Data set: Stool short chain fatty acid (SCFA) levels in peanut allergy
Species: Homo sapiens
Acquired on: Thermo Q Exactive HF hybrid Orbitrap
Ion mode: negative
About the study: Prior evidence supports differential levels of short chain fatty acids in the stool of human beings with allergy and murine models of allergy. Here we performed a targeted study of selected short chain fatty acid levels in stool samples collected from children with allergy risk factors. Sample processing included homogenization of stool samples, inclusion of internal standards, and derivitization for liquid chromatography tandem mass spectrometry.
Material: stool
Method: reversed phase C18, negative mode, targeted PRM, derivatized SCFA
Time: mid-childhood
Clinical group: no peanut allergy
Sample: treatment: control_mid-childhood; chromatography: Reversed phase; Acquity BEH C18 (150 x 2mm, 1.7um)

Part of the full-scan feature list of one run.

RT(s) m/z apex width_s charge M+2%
571 219.0084 1.4e4 8 - -
571 185.0027 1.2e4 6 - -
571 169.0076 1.1e4 3 - -
571 354.9839 2.5e4 37 - -
571 449.0073 2.4e4 5 - -
571 385.0491 2.2e4 4 - -
571 476.2347 1.8e4 2 - -
571 152.0457 1.7e4 3 - -
571 294.9989 1.7e4 11 - -
571 173.1177 1.6e4 8 - -
571 216.9369 1.2e4 4 - -
571 308.1140 2.2e4 4 - -
571 237.1013 2.0e4 2 - -
571 297.0369 1.8e4 3 - -
571 303.1166 1.7e4 4 - -
571 199.8992 1.5e4 37 - -
571 188.8872 1.4e4 22 - -
571 282.1098 2.4e4 3 - -
571 153.9325 1.8e4 11 - -
572 251.0148 2.0e4 4 - -
572 178.0504 1.6e4 5 - -
572 162.0189 1.4e4 29 - -
572 285.0010 1.2e4 60 - -
572 228.9028 8.8e3 17 - -
572 235.0201 2.1e4 19 - -
572 187.0971 1.1e4 65 - -
572 181.0097 1.0e4 2 - -
572 168.9911 9.8e3 9 - -
572 163.9407 9.4e3 14 - -
572 171.8312 1.8e4 1 - -
572 322.9776 1.5e4 11 - -
572 164.9281 1.1e4 3 - -
572 203.0134 1.1e4 34 - -
572 336.1762 1.1e4 5 - -
572 250.1451 8.2e3 2 - -
573 393.0199 1.3e4 18 - -
573 239.0146 1.2e4 64 - -
573 227.0111 1.1e4 14 - -
573 180.9230 1.0e4 6 - -
573 437.0244 9.9e3 2 - -
573 343.0028 9.9e3 12 - -
573 234.7617 2.8e4 3 - -
573 267.0100 1.2e4 72 - -
573 173.0225 1.2e4 82 - -
573 236.7594 8.6e3 2 - -
573 234.1582 7.4e3 7 - -
573 349.0294 1.0e4 1 - -
573 235.8639 9.2e3 2 - -
573 160.8413 7.1e3 4 - -
574 313.0322 1.3e4 32 - -
574 242.1762 1.1e4 28 - -
574 198.9224 1.1e4 73 - -
574 350.8588 7.5e3 8 - -
574 282.9500 1.2e4 58 - -
574 242.9896 1.1e4 34 - -
574 466.9978 9.2e3 6 - -
574 329.1268 9.1e3 2 - -
574 306.9826 7.8e3 2 - -
574 257.0255 1.3e4 33 - -
574 245.0048 9.4e3 15 - -
575 235.8620 2.0e4 11 - -
575 227.1288 1.6e4 5 - -
575 176.9515 8.6e3 6 - -
575 409.0311 8.0e3 2 - -
575 174.9258 7.5e3 9 - -
575 327.0051 1.4e4 35 - -
575 166.0139 8.8e3 18 - -
575 427.0216 7.4e3 4 - -
575 461.0075 6.2e3 2 - -
575 248.9994 1.5e4 10 - -
575 327.9743 9.9e3 28 - -
575 379.1567 9.7e3 16 - -
575 405.0010 8.2e3 2 - -
575 322.8872 8.0e3 4 - -
575 156.8940 7.7e3 13 - -
575 298.1566 7.3e3 2 - -
575 217.0092 7.1e3 3 - -
575 234.9836 6.8e3 6 - -
576 294.0736 1.0e4 2 - -
576 459.0117 6.6e3 3 - -
576 322.9951 6.1e3 1 - -
576 296.8906 9.9e3 17 - -
576 425.0261 8.8e3 7 - -
576 347.0132 8.0e3 14 - -
576 243.9470 7.7e3 4 - -
576 441.1171 7.6e3 2 - -
576 375.0291 7.4e3 7 - -
576 272.8993 7.1e3 3 - -
576 186.9983 7.0e3 3 - -
576 181.0090 6.3e3 5 - -
577 235.9908 1.7e4 4 - -
577 176.8835 1.2e4 78 - -
577 184.8893 9.2e3 18 - -
577 254.9212 8.8e3 3 - -
577 287.9059 7.8e3 18 - -
577 170.9868 1.3e4 12 - -
577 171.9801 1.3e4 3 - -
577 241.8921 1.2e4 60 - -
577 230.9089 7.1e3 8 - -
577 333.9386 6.1e3 2 - -
